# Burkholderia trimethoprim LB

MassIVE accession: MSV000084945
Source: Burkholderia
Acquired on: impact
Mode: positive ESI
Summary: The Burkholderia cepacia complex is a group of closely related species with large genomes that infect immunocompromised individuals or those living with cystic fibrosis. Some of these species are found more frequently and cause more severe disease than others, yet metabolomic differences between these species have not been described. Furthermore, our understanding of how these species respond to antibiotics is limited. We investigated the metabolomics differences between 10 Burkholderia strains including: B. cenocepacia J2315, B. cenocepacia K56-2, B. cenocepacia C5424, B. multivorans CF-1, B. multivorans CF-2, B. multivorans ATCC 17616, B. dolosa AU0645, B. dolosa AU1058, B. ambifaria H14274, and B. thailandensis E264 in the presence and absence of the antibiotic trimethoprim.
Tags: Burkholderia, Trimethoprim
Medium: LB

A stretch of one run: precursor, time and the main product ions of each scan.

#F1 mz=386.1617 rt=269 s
```
264.1007(100)
283.0741(18)
301.0850(12)
120.0800(10)
265.1031(10)
245.1271(9)
154.0745(5)
319.0944(5)
```

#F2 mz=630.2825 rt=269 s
```
264.1011(100)
386.1606(30)
386.6620(14)
265.1050(6)
245.1273(4)
387.1646(3)
347.1071(3)
```

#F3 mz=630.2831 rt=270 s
```
264.1012(100)
386.1606(28)
386.6624(17)
265.1032(5)
347.1063(5)
387.1642(4)
245.1297(3)
508.7235(3)
```

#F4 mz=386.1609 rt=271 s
```
264.1013(100)
283.0755(14)
301.0853(14)
245.1280(12)
120.0805(8)
319.0960(7)
265.1035(6)
228.0809(5)
217.1328(4)
```

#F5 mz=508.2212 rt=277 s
```
267.1103(100)
264.1022(30)
268.1130(4)
386.1635(3)
245.1290(2)
```

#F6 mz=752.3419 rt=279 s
```
264.1023(100)
386.1636(16)
508.2243(14)
508.7258(10)
386.6650(8)
265.1053(6)
509.2279(3)
387.1664(2)
```

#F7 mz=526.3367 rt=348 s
```
130.0645(100)
300.1705(62)
301.1719(12)
131.0680(11)
227.1742(4)
```

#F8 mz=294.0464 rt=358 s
```
246.0440(100)
294.0481(75)
247.0470(17)
232.0278(8)
279.0229(7)
```

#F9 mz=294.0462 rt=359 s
```
246.0433(100)
294.0467(80)
247.0476(14)
279.0238(8)
232.0269(5)
```

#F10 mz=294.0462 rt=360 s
```
246.0433(100)
294.0471(77)
247.0480(20)
279.0234(9)
232.0287(5)
```

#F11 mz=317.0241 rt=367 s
```
255.9918(100)
315.0288(41)
240.9680(30)
256.9939(22)
257.9882(21)
317.0249(11)
223.0107(8)
242.9631(7)
208.9959(6)
241.9681(6)
239.9592(4)
181.0019(4)
211.0116(4)
243.9902(3)
273.0172(3)
258.9894(3)
206.9813(3)
```

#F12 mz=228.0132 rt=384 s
```
228.0136(100)
136.0389(34)
180.0098(20)
179.0030(16)
226.0963(16)
181.0179(16)
148.0386(12)
147.0298(10)
181.0747(9)
165.9953(7)
151.0090(6)
212.9898(5)
```

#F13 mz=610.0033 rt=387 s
```
337.0109(100)
295.9839(42)
338.0130(15)
339.0069(10)
296.9892(5)
295.2025(4)
297.9808(3)
130.0645(2)
```

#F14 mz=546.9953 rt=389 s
```
274.0016(100)
231.9915(31)
275.0044(14)
275.9991(10)
184.9952(5)
198.0030(3)
216.9669(3)
233.9865(3)
230.9847(3)
227.0071(3)
246.0082(2)
```

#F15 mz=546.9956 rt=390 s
```
274.0022(100)
231.9917(35)
275.9991(11)
275.0045(11)
227.0078(5)
198.0030(4)
184.9962(4)
233.9896(3)
232.9944(2)
246.0065(2)
216.9674(2)
230.9838(2)
```

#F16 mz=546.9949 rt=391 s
```
274.0020(100)
231.9919(30)
275.0060(10)
275.9984(9)
184.9957(3)
232.9948(3)
198.0035(3)
227.0068(3)
233.9873(2)
230.9836(2)
```

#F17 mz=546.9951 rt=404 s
```
274.0020(100)
231.9909(31)
275.0045(12)
275.9982(10)
184.9948(5)
198.0035(4)
227.0063(4)
232.9924(3)
233.9891(3)
230.9849(3)
246.0071(2)
```

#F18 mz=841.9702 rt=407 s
```
295.9836(100)
274.0014(51)
313.9940(13)
565.9680(13)
566.9671(13)
311.9482(12)
296.9862(11)
231.9911(10)
566.4697(10)
568.9779(9)
297.9801(9)
347.9695(9)
275.9972(8)
275.0044(8)
329.9591(8)
567.9655(6)
574.9734(5)
567.4688(5)
```

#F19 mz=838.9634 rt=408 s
```
274.0011(100)
295.9832(80)
565.9702(28)
566.9688(18)
566.4700(14)
702.4653(14)
568.9766(14)
703.4644(13)
275.0034(13)
702.9688(11)
584.9416(11)
602.9533(11)
574.9750(11)
275.9971(11)
438.4780(10)
567.4695(10)
313.9940(9)
447.4845(8)
```

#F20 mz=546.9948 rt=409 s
```
274.0015(100)
231.9911(28)
275.0044(11)
275.9979(9)
198.0033(3)
184.9956(3)
227.0061(3)
232.9933(3)
233.9879(2)
230.9835(2)
```

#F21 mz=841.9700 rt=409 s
```
295.9836(100)
274.0016(56)
313.9946(17)
566.9692(16)
565.9685(13)
231.9910(12)
311.9484(11)
297.9807(11)
296.9857(11)
275.9985(10)
568.9766(9)
347.9702(9)
566.4705(9)
567.4677(8)
275.0035(8)
329.9592(7)
567.9678(6)
575.9736(6)
```

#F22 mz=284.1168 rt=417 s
```
284.1184(100)
269.9715(20)
226.9529(14)
208.9953(13)
241.9766(8)
225.9439(5)
198.0037(5)
196.9960(5)
255.9919(3)
```

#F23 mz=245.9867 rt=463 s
```
243.9917(100)
195.9882(69)
228.9683(24)
245.9881(24)
194.9804(19)
196.9926(15)
197.9842(9)
166.9857(9)
213.9448(9)
167.9923(6)
226.1798(6)
230.9647(5)
164.0166(4)
229.9704(4)
182.9796(3)
152.0163(3)
181.9727(2)
100.0752(2)
```

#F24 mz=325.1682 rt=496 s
```
263.0819(100)
323.1026(64)
325.1699(57)
206.0834(33)
264.0855(33)
291.0769(20)
290.9498(15)
207.0890(14)
309.0865(12)
292.0787(9)
235.0842(9)
281.0938(7)
265.0895(7)
205.0759(7)
305.9744(6)
310.0906(5)
322.9852(5)
180.0805(5)
```

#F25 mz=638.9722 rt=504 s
```
319.9895(100)
277.9794(42)
320.9930(11)
321.9882(11)
262.9562(10)
278.9849(5)
279.9760(5)
272.9947(3)
```

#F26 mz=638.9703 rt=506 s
```
319.9898(100)
277.9791(37)
320.9933(15)
321.9854(12)
262.9551(10)
279.9759(4)
278.9805(4)
272.9936(3)
230.9833(2)
276.9692(2)
```

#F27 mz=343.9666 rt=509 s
```
282.1020(100)
342.1227(44)
283.1047(40)
255.0924(8)
281.0947(7)
341.9725(6)
300.1126(5)
310.0973(5)
```

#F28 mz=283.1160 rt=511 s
```
119.0483(100)
91.0534(20)
120.0520(11)
```

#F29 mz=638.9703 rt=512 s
```
319.9901(100)
277.9795(45)
320.9930(14)
321.9865(12)
262.9557(11)
279.9755(6)
278.9818(5)
272.9948(3)
230.9838(2)
276.9720(2)
```

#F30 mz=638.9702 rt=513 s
```
319.9897(100)
277.9794(45)
320.9921(14)
321.9863(13)
262.9559(11)
278.9814(6)
279.9756(5)
272.9944(2)
276.9716(2)
230.9835(2)
```

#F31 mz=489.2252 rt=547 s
```
105.0694(100)
119.0492(12)
249.1112(11)
106.0724(5)
```

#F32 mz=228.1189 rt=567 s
```
216.6113(100)
207.6058(41)
217.1133(19)
208.1060(8)
201.5881(6)
140.0368(6)
225.6172(5)
```

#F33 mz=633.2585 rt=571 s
```
376.2582(100)
258.0067(82)
377.2620(25)
259.0096(11)
260.0028(8)
302.1856(4)
394.2694(3)
```

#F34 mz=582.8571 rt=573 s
```
395.2310(100)
582.8563(68)
404.2371(59)
395.7327(50)
404.7383(30)
396.2368(10)
405.2414(8)
```

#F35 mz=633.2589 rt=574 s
```
376.2575(100)
258.0062(81)
377.2612(23)
259.0095(11)
260.0023(8)
302.1867(3)
394.2677(3)
378.2639(2)
293.1842(2)
```

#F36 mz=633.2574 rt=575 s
```
376.2576(100)
258.0064(78)
377.2605(22)
259.0094(10)
260.0026(6)
394.2680(3)
378.2634(3)
302.1859(2)
293.1861(2)
```

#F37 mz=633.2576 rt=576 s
```
376.2577(100)
258.0062(74)
377.2618(22)
259.0090(10)
260.0028(7)
378.2617(3)
302.1862(3)
394.2683(2)
```

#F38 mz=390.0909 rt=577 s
```
376.2585(100)
390.0916(13)
302.1847(11)
217.1131(11)
293.1857(6)
344.0031(5)
209.1286(5)
292.2016(5)
208.1084(3)
```

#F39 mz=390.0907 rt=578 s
```
376.2579(100)
302.1849(11)
390.0897(8)
293.1861(6)
344.0024(6)
292.2014(5)
217.1120(5)
```

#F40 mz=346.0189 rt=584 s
```
346.0204(100)
330.9971(69)
332.0029(17)
333.0135(14)
315.9731(5)
```

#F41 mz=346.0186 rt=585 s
```
346.0203(100)
330.9967(66)
331.9995(11)
315.9741(6)
332.9940(5)
```

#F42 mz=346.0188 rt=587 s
```
346.0208(100)
330.9962(57)
331.9995(11)
315.9720(7)
332.9986(7)
299.0231(4)
```

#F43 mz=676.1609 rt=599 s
```
289.9788(100)
290.9812(14)
291.9755(14)
```

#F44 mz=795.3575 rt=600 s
```
409.1735(100)
410.1770(20)
795.3574(12)
411.1936(3)
```

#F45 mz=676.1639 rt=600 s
```
289.9787(100)
290.9819(15)
291.9745(14)
```

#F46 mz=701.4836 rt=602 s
```
315.3001(100)
297.2894(54)
268.2632(48)
316.3032(22)
409.1748(20)
289.9788(17)
298.2919(15)
410.1770(10)
70.0646(7)
269.2652(7)
88.0758(3)
411.1802(3)
299.2780(2)
317.3044(2)
```

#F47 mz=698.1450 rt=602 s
```
409.1743(100)
315.2996(32)
410.1768(22)
297.2892(14)
268.2626(14)
316.3037(4)
312.1125(3)
70.0649(3)
```

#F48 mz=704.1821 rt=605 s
```
289.9792(100)
290.9822(15)
291.9757(14)
119.0849(4)
415.2110(3)
563.5027(2)
```

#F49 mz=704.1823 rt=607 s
```
289.9792(100)
290.9817(14)
291.9756(13)
119.0851(4)
415.2115(3)
```

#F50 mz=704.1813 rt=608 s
```
289.9791(100)
290.9819(14)
291.9756(13)
119.0850(5)
415.2117(2)
```

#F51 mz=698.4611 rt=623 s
```
119.0851(100)
415.2108(44)
135.0800(31)
238.2531(13)
284.2578(12)
416.2145(11)
281.1380(9)
120.0888(8)
129.0541(5)
105.0696(4)
136.0837(3)
107.0853(3)
415.1754(3)
147.0648(3)
111.0439(2)
285.2615(2)
239.2554(2)
```

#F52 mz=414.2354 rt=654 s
```
303.9951(100)
256.9995(40)
241.9760(31)
223.0117(21)
304.9977(14)
305.9915(13)
211.0114(10)
255.9919(8)
207.9884(6)
240.9682(6)
210.0034(5)
208.9956(5)
258.0022(5)
224.0176(5)
242.9787(4)
258.9956(4)
179.9935(3)
288.9724(3)
```

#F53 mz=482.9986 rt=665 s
```
385.0128(100)
436.0028(98)
389.0062(85)
403.0221(73)
343.0013(59)
420.9796(58)
357.0180(38)
370.9967(38)
402.9697(36)
374.9732(31)
390.0013(26)
373.9661(25)
386.0151(24)
344.0088(23)
437.0051(22)
376.9902(22)
404.0278(22)
324.0380(14)
```

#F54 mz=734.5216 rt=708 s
```
312.2901(100)
266.2844(88)
313.2935(23)
267.2878(17)
314.2964(2)
```

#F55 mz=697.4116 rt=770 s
```
697.4097(100)
166.0854(9)
348.2488(6)
120.0801(4)
639.4059(3)
```

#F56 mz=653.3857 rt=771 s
```
653.3832(100)
375.2500(11)
595.3807(4)
376.2521(2)
```

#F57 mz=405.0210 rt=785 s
```
405.0200(100)
357.0168(42)
374.9746(22)
323.0294(18)
356.0098(17)
295.0337(10)
358.0209(10)
324.0328(8)
389.9939(5)
```

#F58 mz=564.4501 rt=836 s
```
428.3332(100)
428.8339(52)
295.2249(27)
311.1906(14)
429.3375(13)
329.1996(10)
283.1954(8)
347.2094(7)
301.2087(6)
265.1826(6)
293.1776(6)
223.0999(5)
255.1271(4)
237.1154(4)
429.8389(3)
97.1007(3)
241.1095(3)
296.2259(3)
```

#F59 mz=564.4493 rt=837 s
```
428.3333(100)
428.8348(56)
295.2245(40)
429.3366(16)
311.1894(16)
329.1996(11)
283.1950(10)
301.2091(7)
347.2110(7)
293.1799(6)
265.1835(5)
296.2276(4)
237.1163(3)
429.8377(3)
453.2904(3)
255.1268(3)
223.1025(3)
467.3040(3)
```

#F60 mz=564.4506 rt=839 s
```
428.3335(100)
428.8345(43)
295.2238(27)
311.1899(16)
429.3373(14)
329.1992(12)
283.1960(12)
301.2088(8)
265.1824(8)
347.2103(7)
223.0993(6)
255.1254(5)
293.1781(5)
237.1165(5)
241.1111(4)
429.8358(4)
296.2305(4)
439.2747(3)
```

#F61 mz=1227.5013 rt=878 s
```
1227.5011(100)
155.0698(5)
```

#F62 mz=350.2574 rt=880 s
```
350.2575(100)
131.0017(39)
295.1941(28)
313.2059(22)
112.0278(20)
223.0499(12)
149.0115(10)
313.2740(9)
231.1412(9)
```

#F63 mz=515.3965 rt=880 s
```
350.2572(100)
515.3950(47)
350.7585(46)
231.1429(44)
112.0276(32)
223.0491(30)
387.2415(23)
295.1940(19)
313.2046(15)
131.0015(14)
331.2143(12)
351.2607(9)
313.2738(7)
95.0858(6)
240.1470(5)
351.7588(5)
85.1010(4)
149.0129(4)
```

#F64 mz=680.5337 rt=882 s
```
353.2659(100)
350.2576(69)
515.3954(31)
350.7592(28)
515.8974(21)
354.2695(16)
231.1429(12)
351.2611(7)
516.3991(7)
115.0864(5)
387.2418(3)
```

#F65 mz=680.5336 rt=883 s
```
353.2666(100)
350.2583(58)
515.3964(26)
350.7601(24)
515.8985(17)
354.2701(15)
231.1432(11)
351.2611(7)
516.4005(6)
115.0866(5)
387.2427(2)
351.3017(2)
```

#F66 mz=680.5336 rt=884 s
```
353.2669(100)
350.2591(35)
515.3969(18)
354.2704(17)
350.7603(16)
515.8983(11)
115.0868(8)
231.1436(8)
516.4008(4)
351.2618(4)
351.3008(3)
369.3122(2)
352.2872(2)
```

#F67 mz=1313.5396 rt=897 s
```
1313.5404(100)
155.0705(3)
```

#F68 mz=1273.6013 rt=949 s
```
637.3060(100)
1273.6046(42)
581.2432(41)
638.3091(35)
582.2466(12)
639.3126(6)
525.1804(3)
583.2493(2)
```

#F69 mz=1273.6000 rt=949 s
```
637.3060(100)
638.3091(35)
1273.6044(33)
581.2435(14)
639.3126(7)
582.2469(4)
```

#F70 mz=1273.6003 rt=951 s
```
637.3061(100)
638.3092(41)
1273.6036(30)
581.2430(18)
639.3121(8)
582.2460(5)
```

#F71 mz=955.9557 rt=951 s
```
637.3060(100)
638.3099(36)
581.2437(31)
582.2476(9)
639.3127(7)
525.1810(3)
583.2501(2)
```

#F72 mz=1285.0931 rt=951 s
```
637.3055(100)
659.2883(56)
1273.6021(41)
638.3091(38)
1274.6047(33)
1285.0940(24)
660.2914(23)
581.2433(12)
1275.6079(12)
966.9467(11)
966.4435(10)
639.3107(8)
967.4464(7)
661.2917(5)
1276.6128(4)
582.2478(3)
```

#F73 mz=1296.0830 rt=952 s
```
659.2867(100)
660.2902(36)
1296.0845(31)
977.9362(15)
977.4346(14)
978.4375(10)
661.2934(8)
1293.5861(7)
637.3044(7)
1293.0825(5)
1294.0909(5)
659.7870(4)
978.9385(3)
638.3076(3)
1292.5770(3)
974.9474(2)
975.4498(2)
```

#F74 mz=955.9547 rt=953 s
```
637.3047(100)
638.3086(36)
581.2426(28)
639.3101(9)
582.2451(8)
525.1809(3)
```
